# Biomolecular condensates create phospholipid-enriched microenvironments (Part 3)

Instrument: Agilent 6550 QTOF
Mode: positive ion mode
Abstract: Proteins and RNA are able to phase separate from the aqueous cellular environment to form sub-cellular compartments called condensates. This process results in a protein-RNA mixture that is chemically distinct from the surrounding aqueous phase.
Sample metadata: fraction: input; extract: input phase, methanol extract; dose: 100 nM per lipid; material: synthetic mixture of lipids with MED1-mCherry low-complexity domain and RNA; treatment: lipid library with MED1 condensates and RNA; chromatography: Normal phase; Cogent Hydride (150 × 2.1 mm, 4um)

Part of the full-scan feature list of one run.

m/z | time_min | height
275.136 | 9.96 | 1.4e4
228.232 | 9.98 | 1.8e4
244.263 | 9.98 | 1.3e4
125.071 | 9.98 | 1.3e4
637.135 | 10.00 | 3.0e4
220.173 | 10.00 | 1.8e4
258.242 | 10.01 | 1.2e4
254.175 | 10.03 | 1.3e4
346.021 | 10.05 | 4.4e4
262.180 | 10.05 | 4.1e4
214.180 | 10.05 | 3.4e4
137.096 | 10.05 | 2.4e4
209.154 | 10.05 | 1.3e4
323.270 | 10.06 | 1.3e4
241.216 | 10.06 | 1.1e4
367.147 | 10.08 | 3.2e4
222.116 | 10.08 | 2.0e4
224.128 | 10.08 | 1.6e4
291.012 | 10.08 | 1.4e4
371.048 | 10.10 | 3.3e4
226.179 | 10.10 | 2.2e4
195.185 | 10.10 | 1.6e4
353.236 | 10.10 | 1.4e4
242.284 | 10.11 | 3.1e4
235.170 | 10.11 | 1.5e4
200.200 | 10.11 | 1.3e4
198.128 | 10.13 | 1.3e4
411.286 | 10.13 | 1.2e4
291.130 | 10.15 | 2.2e4
185.056 | 10.15 | 1.6e4
369.311 | 10.15 | 1.1e4
371.289 | 10.15 | 1.0e4
309.254 | 10.16 | 3.3e4
219.138 | 10.16 | 1.7e4
149.023 | 10.16 | 1.7e4
282.207 | 10.18 | 4.3e4
412.282 | 10.18 | 3.1e4
226.152 | 10.18 | 2.8e4
473.265 | 10.18 | 2.8e4
461.358 | 10.18 | 2.4e4
371.254 | 10.18 | 1.7e4
319.167 | 10.18 | 1.5e4
227.206 | 10.18 | 1.5e4
219.101 | 10.18 | 1.1e4
721.507 | 10.18 | 1.1e4
249.221 | 10.18 | 9.7e3
185.092 | 10.20 | 3.8e4
139.087 | 10.20 | 3.1e4
302.197 | 10.20 | 2.5e4
181.170 | 10.20 | 2.2e4
379.183 | 10.20 | 1.3e4
263.235 | 10.20 | 1.3e4
208.170 | 10.20 | 1.3e4
367.223 | 10.20 | 1.3e4
342.015 | 10.20 | 1.1e4
283.204 | 10.21 | 2.5e4
211.180 | 10.21 | 2.3e4
212.119 | 10.21 | 1.7e4
343.224 | 10.21 | 1.2e4
252.240 | 10.21 | 1.2e4
161.096 | 10.21 | 1.0e4
355.295 | 10.21 | 9.8e3
234.109 | 10.23 | 4.3e4
309.216 | 10.23 | 2.5e4
213.193 | 10.23 | 2.4e4
209.193 | 10.23 | 1.5e4
197.154 | 10.23 | 1.4e4
317.057 | 10.23 | 1.4e4
257.933 | 10.25 | 4.1e4
249.074 | 10.25 | 2.1e4
235.096 | 10.25 | 1.1e4
170.092 | 10.26 | 3.3e4
141.066 | 10.26 | 2.3e4
246.243 | 10.26 | 1.5e4
507.152 | 10.26 | 1.3e4
116.070 | 10.26 | 9.8e3
372.187 | 10.26 | 9.4e3
167.154 | 10.28 | 3.6e4
585.224 | 10.30 | 9.6e3
281.221 | 10.31 | 1.8e4
182.190 | 10.33 | 2.7e4
825.087 | 10.35 | 1.4e4
153.138 | 10.36 | 2.9e4
371.075 | 10.38 | 2.0e4
185.164 | 10.39 | 3.7e4
317.067 | 10.39 | 2.9e4
143.081 | 10.39 | 1.9e4
316.074 | 10.41 | 4.7e4
899.249 | 10.41 | 4.2e4
921.222 | 10.41 | 3.4e4
222.149 | 10.41 | 3.1e4
629.134 | 10.41 | 2.2e4
369.384 | 10.41 | 2.1e4
149.010 | 10.43 | 2.9e4
184.047 | 10.43 | 2.3e4
171.149 | 10.45 | 3.2e4
253.191 | 10.45 | 2.2e4
254.223 | 10.45 | 1.8e4
666.207 | 10.46 | 3.5e4
240.211 | 10.46 | 2.2e4
280.237 | 10.46 | 2.2e4
196.134 | 10.46 | 2.2e4
180.138 | 10.46 | 1.9e4
97.076 | 10.48 | 2.9e4
391.085 | 10.48 | 2.7e4
157.133 | 10.48 | 1.9e4
111.092 | 10.49 | 4.8e4
102.128 | 10.49 | 3.1e4
166.108 | 10.49 | 1.7e4
762.334 | 10.51 | 3.6e4
115.123 | 10.51 | 3.4e4
212.177 | 10.51 | 2.8e4
104.071 | 10.51 | 2.4e4
725.260 | 10.51 | 1.6e4
179.021 | 10.53 | 3.4e4
249.074 | 10.53 | 2.7e4
208.046 | 10.53 | 2.1e4
206.031 | 10.53 | 2.0e4
129.102 | 10.54 | 1.7e4
251.213 | 10.54 | 1.2e4
187.072 | 10.56 | 4.6e4
225.196 | 10.56 | 3.6e4
379.183 | 10.56 | 3.5e4
343.112 | 10.56 | 2.2e4
176.140 | 10.56 | 2.2e4
384.257 | 10.56 | 2.1e4
337.062 | 10.56 | 2.0e4
473.265 | 10.56 | 1.8e4
249.108 | 10.56 | 1.3e4
412.282 | 10.58 | 2.9e4
283.202 | 10.58 | 1.7e4
337.899 | 10.59 | 2.6e4
324.276 | 10.61 | 2.3e4
196.170 | 10.61 | 1.7e4
937.207 | 10.63 | 3.4e4
645.117 | 10.63 | 2.8e4
681.189 | 10.63 | 2.5e4
211.181 | 11.06 | 2.1e4
182.154 | 11.07 | 3.3e4
310.261 | 11.09 | 4.8e4
240.207 | 11.09 | 2.1e4
279.207 | 11.12 | 1.6e4
570.360 | 11.16 | 2.4e4
176.139 | 11.19 | 2.1e4
178.107 | 11.27 | 1.6e4
201.087 | 11.27 | 1.4e4
191.103 | 11.37 | 3.9e4
158.154 | 11.37 | 1.9e4
592.373 | 11.40 | 2.9e4
129.066 | 11.45 | 1.1e4
179.020 | 11.54 | 1.8e4
208.046 | 11.55 | 2.9e4
336.236 | 11.55 | 1.0e4
614.386 | 11.60 | 2.9e4
233.114 | 11.62 | 1.2e4
263.236 | 11.65 | 1.0e4
143.082 | 11.70 | 2.2e4
129.066 | 11.70 | 1.2e4
215.150 | 11.73 | 4.2e4
473.265 | 11.73 | 1.9e4
201.087 | 11.73 | 1.2e4
370.163 | 11.77 | 3.0e4
60.044 | 11.78 | 1.5e4
636.400 | 11.83 | 2.6e4
336.236 | 11.85 | 9.7e3
353.156 | 11.90 | 9.5e3
233.114 | 11.92 | 1.0e4
261.108 | 11.93 | 1.2e4
658.413 | 12.00 | 2.4e4
461.359 | 12.00 | 1.5e4
233.114 | 12.02 | 1.0e4
148.097 | 12.03 | 4.7e4
343.111 | 12.03 | 1.8e4
335.233 | 12.05 | 4.6e4
247.167 | 12.05 | 2.1e4
159.076 | 12.05 | 2.1e4
379.183 | 12.05 | 1.4e4
412.281 | 12.07 | 2.2e4
161.096 | 12.07 | 9.7e3
247.140 | 12.07 | 8.9e3
102.055 | 12.08 | 2.7e4
131.081 | 12.08 | 2.3e4
367.094 | 12.10 | 4.2e4
173.092 | 12.10 | 3.7e4
371.253 | 12.15 | 1.7e4
336.236 | 12.15 | 1.2e4
60.061 | 12.15 | 9.2e3
186.088 | 12.16 | 1.8e4
201.135 | 12.18 | 2.9e4
252.241 | 12.20 | 1.1e4
209.190 | 12.21 | 9.9e3
680.426 | 12.23 | 2.1e4
282.229 | 12.26 | 3.7e4
212.176 | 12.26 | 1.1e4
183.149 | 12.28 | 3.1e4
279.206 | 12.36 | 1.7e4
213.159 | 12.43 | 1.5e4
184.134 | 12.45 | 4.5e4
702.439 | 12.45 | 1.6e4
353.235 | 12.51 | 1.3e4
